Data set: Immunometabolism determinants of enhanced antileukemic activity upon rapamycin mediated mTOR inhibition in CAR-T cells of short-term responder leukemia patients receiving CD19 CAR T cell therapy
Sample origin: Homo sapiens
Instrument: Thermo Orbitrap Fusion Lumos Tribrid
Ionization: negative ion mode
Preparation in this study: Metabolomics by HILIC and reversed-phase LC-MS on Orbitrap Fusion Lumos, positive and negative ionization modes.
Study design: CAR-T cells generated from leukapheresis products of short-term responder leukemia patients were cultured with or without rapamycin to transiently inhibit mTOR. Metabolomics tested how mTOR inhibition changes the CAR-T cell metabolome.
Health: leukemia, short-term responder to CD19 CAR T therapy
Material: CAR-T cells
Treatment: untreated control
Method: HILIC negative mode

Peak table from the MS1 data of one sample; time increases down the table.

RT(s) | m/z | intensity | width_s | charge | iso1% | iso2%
4 | 132.868 | 5.0e5 | 6 | - | - | -
4 | 87.009 | 5.0e5 | 93 | - | - | -
4 | 269.249 | 4.1e5 | 5 | 1 | 21 | -
4 | 134.865 | 3.4e5 | 4 | - | - | -
4 | 115.077 | 3.1e5 | 4 | - | - | -
4 | 341.223 | 2.7e5 | 2 | - | - | -
4 | 387.026 | 2.6e5 | 2 | - | - | -
4 | 311.296 | 2.6e5 | 6 | 1 | 17 | -
4 | 319.095 | 2.2e5 | 2 | - | - | -
4 | 208.935 | 2.2e5 | 3 | - | - | -
4 | 241.217 | 2.1e5 | 3 | - | - | -
4 | 313.192 | 1.9e5 | 2 | - | - | -
4 | 291.989 | 1.5e5 | 57 | - | - | -
4 | 362.982 | 1.5e5 | 2 | - | - | -
4 | 117.019 | 1.5e5 | 45 | - | - | -
4 | 199.170 | 1.4e5 | 4 | - | - | -
4 | 129.092 | 1.4e5 | 4 | - | - | -
4 | 173.053 | 1.2e5 | 3 | - | - | -
4 | 88.004 | 1.2e5 | 39 | - | - | -
4 | 146.025 | 1.2e5 | 7 | - | - | -
4 | 130.952 | 1.1e5 | 3 | - | - | -
4 | 210.931 | 1.1e5 | 4 | - | - | -
4 | 328.168 | 1.0e5 | 4 | - | - | -
4 | 173.004 | 1.0e5 | 4 | - | - | -
4 | 327.987 | 9.6e4 | 6 | - | - | -
4 | 169.012 | 9.3e4 | 3 | - | - | -
4 | 297.280 | 9.0e4 | 12 | - | - | -
4 | 124.122 | 8.5e4 | 19 | - | - | -
4 | 501.135 | 8.3e4 | 2 | - | - | -
4 | 213.186 | 8.3e4 | 6 | - | - | -
4 | 309.205 | 8.3e4 | 4 | - | - | -
4 | 85.030 | 8.3e4 | 22 | - | - | -
4 | 139.999 | 7.9e4 | 4 | - | - | -
4 | 351.252 | 6.7e4 | 3 | - | - | -
4 | 320.997 | 6.4e4 | 3 | - | - | -
4 | 345.953 | 6.4e4 | 4 | - | - | -
4 | 132.967 | 6.3e4 | 3 | - | - | -
4 | 242.967 | 6.3e4 | 18 | - | - | -
4 | 153.031 | 5.8e4 | 4 | - | - | -
4 | 185.155 | 5.6e4 | 4 | - | - | -
4 | 238.994 | 4.8e4 | 4 | - | - | -
4 | 72.993 | 4.2e5 | 35 | - | - | -
4 | 369.997 | 2.7e5 | 7 | 1 | 25 | -
4 | 379.252 | 2.3e5 | 6 | 1 | 26 | -
4 | 447.271 | 1.9e5 | 3 | - | - | -
4 | 157.123 | 1.8e5 | 6 | - | - | -
4 | 143.108 | 1.8e5 | 6 | - | - | -
4 | 419.239 | 1.5e5 | 3 | - | - | -
4 | 351.221 | 1.4e5 | 4 | - | - | -
4 | 89.021 | 1.4e5 | 69 | - | - | -
4 | 157.012 | 1.2e5 | 5 | - | - | -
4 | 351.135 | 1.0e5 | 4 | - | - | -
4 | 171.139 | 8.9e4 | 5 | - | - | -
4 | 368.242 | 7.7e4 | 3 | - | - | -
4 | 154.996 | 7.4e4 | 7 | - | - | -
4 | 282.252 | 4.2e4 | 13 | - | - | -
5 | 121.030 | 4.9e5 | 5 | - | - | -
5 | 113.994 | 2.4e5 | 4 | - | - | -
5 | 375.179 | 2.1e5 | 53 | 1 | 24 | -
5 | 166.994 | 1.0e5 | 70 | - | - | -
5 | 198.932 | 7.2e4 | 17 | - | - | -
5 | 157.971 | 7.0e4 | 10 | - | - | -
5 | 407.188 | 5.6e4 | 52 | - | - | -
5 | 236.953 | 4.8e4 | 9 | - | - | -
5 | 225.995 | 4.6e4 | 11 | - | - | -
5 | 176.884 | 4.3e4 | 9 | - | - | -
5 | 170.007 | 4.2e4 | 7 | - | - | -
5 | 201.020 | 4.1e4 | 26 | - | - | -
5 | 113.024 | 9.1e4 | 63 | - | - | -
5 | 88.015 | 7.4e4 | 7 | - | - | -
5 | 393.172 | 5.1e4 | 31 | - | - | -
5 | 339.327 | 5.0e4 | 56 | - | - | -
5 | 345.943 | 4.4e4 | 45 | - | - | -
5 | 276.943 | 4.2e4 | 14 | - | - | -
6 | 240.970 | 1.0e5 | 21 | - | - | -
7 | 282.958 | 7.2e4 | 6 | - | - | -
7 | 202.906 | 4.6e4 | 10 | - | - | -
7 | 201.906 | 3.7e5 | 51 | - | - | -
7 | 174.947 | 1.5e5 | 14 | - | - | -
7 | 243.917 | 1.3e5 | 18 | - | - | -
7 | 114.020 | 1.3e5 | 71 | - | - | -
7 | 299.006 | 1.3e5 | 11 | - | - | -
7 | 116.923 | 8.8e4 | 4 | - | - | -
7 | 204.925 | 4.6e4 | 28 | - | - | -
8 | 257.947 | 2.0e5 | 51 | - | - | -
8 | 92.975 | 1.2e5 | 15 | - | - | -
8 | 116.924 | 1.1e5 | 5 | - | - | -
8 | 260.976 | 8.7e4 | 11 | - | - | -
8 | 112.981 | 7.5e4 | 7 | - | - | -
8 | 256.846 | 6.4e4 | 50 | - | - | -
8 | 94.972 | 5.3e4 | 17 | - | - | -
8 | 316.979 | 4.4e4 | 3 | - | - | -
8 | 137.892 | 4.2e4 | 6 | - | - | -
8 | 178.973 | 3.4e5 | 13 | - | - | -
8 | 194.906 | 1.8e5 | 23 | - | - | -
8 | 99.009 | 9.4e4 | 59 | - | - | -
9 | 201.026 | 2.2e5 | 13 | - | - | -
9 | 96.960 | 1.8e5 | 16 | - | - | -
9 | 372.972 | 1.6e5 | 52 | - | - | -
9 | 236.971 | 1.6e5 | 14 | - | - | -
9 | 122.033 | 1.2e5 | 50 | - | - | -
9 | 192.959 | 5.3e4 | 17 | - | - | -
9 | 154.991 | 5.1e4 | 13 | - | - | -
9 | 146.046 | 5.1e4 | 21 | - | - | -
9 | 159.965 | 4.4e4 | 16 | - | - | -
10 | 234.976 | 4.1e5 | 15 | - | - | -
10 | 232.975 | 2.4e5 | 13 | - | - | -
10 | 116.933 | 1.3e5 | 24 | - | - | -
10 | 95.025 | 9.8e4 | 64 | - | - | -
10 | 213.880 | 9.1e4 | 15 | - | - | -
10 | 378.154 | 8.0e4 | 53 | 1 | 36 | -
10 | 231.944 | 5.1e4 | 26 | - | - | -
10 | 161.914 | 2.5e5 | 51 | - | - | -
10 | 268.942 | 9.1e4 | 13 | - | - | -
10 | 236.992 | 4.2e4 | 8 | - | - | -
11 | 181.947 | 2.4e5 | 13 | - | - | -
11 | 141.024 | 6.1e4 | 17 | - | - | -
11 | 198.983 | 6.0e4 | 16 | - | - | -
11 | 202.026 | 5.9e4 | 8 | - | - | -
11 | 303.952 | 4.5e4 | 11 | - | - | -
11 | 116.933 | 1.4e5 | 14 | - | - | -
11 | 158.947 | 5.6e4 | 3 | - | - | -
11 | 232.764 | 4.3e4 | 7 | - | - | -
11 | 98.975 | 4.1e4 | 28 | - | - | -
12 | 265.929 | 1.1e5 | 15 | - | - | -
12 | 245.944 | 7.8e4 | 10 | - | - | -
12 | 111.009 | 6.0e4 | 55 | - | - | -
12 | 219.978 | 7.1e4 | 13 | - | - | -
13 | 191.020 | 2.4e5 | 62 | - | - | -
13 | 196.895 | 1.2e5 | 15 | - | - | -
13 | 124.002 | 9.4e4 | 18 | - | - | -
13 | 112.990 | 8.6e4 | 9 | - | - | -
13 | 243.931 | 6.3e4 | 13 | - | - | -
13 | 212.911 | 5.0e4 | 52 | - | - | -
14 | 113.994 | 2.5e5 | 10 | - | - | -
14 | 109.041 | 4.1e4 | 56 | - | - | -
14 | 88.988 | 8.7e4 | 53 | - | - | -
14 | 114.920 | 4.9e4 | 3 | - | - | -
15 | 112.990 | 1.2e5 | 10 | - | - | -
15 | 314.928 | 7.9e4 | 53 | - | - | -
15 | 215.960 | 7.7e4 | 9 | - | - | -
15 | 288.009 | 7.1e4 | 17 | - | - | -
15 | 217.960 | 5.7e4 | 13 | - | - | -
15 | 299.958 | 4.1e4 | 52 | - | - | -
16 | 94.981 | 3.9e5 | 18 | - | - | -
17 | 254.961 | 1.0e5 | 51 | - | - | -
18 | 130.026 | 4.1e4 | 14 | - | - | -
20 | 113.994 | 2.5e5 | 5 | - | - | -
20 | 116.933 | 1.2e5 | 20 | - | - | -
20 | 410.162 | 4.6e4 | 50 | - | - | -
20 | 114.920 | 6.0e4 | 6 | - | - | -
22 | 112.989 | 1.1e5 | 14 | - | - | -
23 | 129.056 | 3.8e5 | 43 | - | - | -
23 | 160.935 | 2.0e5 | 52 | - | - | -
23 | 120.057 | 6.2e4 | 58 | - | - | -
23 | 232.925 | 2.4e5 | 55 | - | - | -
24 | 114.920 | 4.9e4 | 8 | - | - | -
24 | 396.147 | 4.7e4 | 44 | - | - | -
24 | 234.921 | 4.1e4 | 48 | - | - | -
25 | 113.994 | 2.8e5 | 3 | - | - | -
25 | 139.897 | 2.3e5 | 70 | - | - | -
25 | 141.895 | 1.3e5 | 25 | - | - | -
25 | 288.010 | 8.0e4 | 4 | - | - | -
25 | 112.993 | 4.1e4 | 8 | - | - | -
26 | 112.990 | 1.4e5 | 15 | - | - | -
26 | 112.983 | 7.6e4 | 3 | - | - | -
26 | 111.020 | 1.2e5 | 63 | - | - | -
26 | 100.004 | 5.6e4 | 59 | - | - | -
26 | 288.024 | 4.3e4 | 16 | - | - | -
27 | 298.047 | 4.1e4 | 18 | - | - | -
27 | 113.994 | 2.6e5 | 7 | - | - | -
27 | 248.080 | 6.2e4 | 56 | - | - | -
28 | 97.041 | 4.1e4 | 16 | - | - | -
29 | 114.921 | 7.7e4 | 8 | - | - | -
29 | 128.983 | 4.5e4 | 36 | - | - | -
30 | 156.001 | 1.1e5 | 60 | - | - | -
30 | 142.944 | 4.1e4 | 33 | - | - | -
31 | 88.015 | 9.6e4 | 57 | - | - | -
31 | 127.077 | 4.2e4 | 56 | - | - | -
31 | 120.020 | 5.4e4 | 57 | - | - | -
32 | 136.991 | 1.1e5 | 61 | - | - | -
33 | 417.212 | 4.4e4 | 32 | - | - | -
33 | 113.994 | 2.6e5 | 3 | - | - | -
33 | 172.098 | 4.3e4 | 46 | - | - | -
34 | 112.982 | 9.5e4 | 3 | - | - | -
34 | 112.981 | 9.0e4 | 6 | - | - | -
34 | 341.270 | 4.7e4 | 48 | - | - | -
34 | 356.172 | 1.1e5 | 53 | - | - | -
34 | 114.921 | 6.4e4 | 25 | - | - | -
35 | 165.019 | 2.1e5 | 70 | - | - | -
35 | 112.990 | 1.3e5 | 15 | - | - | -
35 | 278.185 | 4.6e4 | 42 | - | - | -
36 | 112.990 | 1.2e5 | 12 | - | - | -
36 | 116.934 | 1.1e5 | 4 | - | - | -
36 | 244.976 | 4.7e4 | 49 | - | - | -
37 | 271.191 | 4.1e4 | 41 | - | - | -
38 | 113.994 | 2.4e5 | 4 | - | - | -
38 | 214.145 | 4.9e4 | 39 | - | - | -
38 | 145.087 | 4.9e4 | 54 | - | - | -
38 | 311.223 | 4.3e4 | 10 | - | - | -
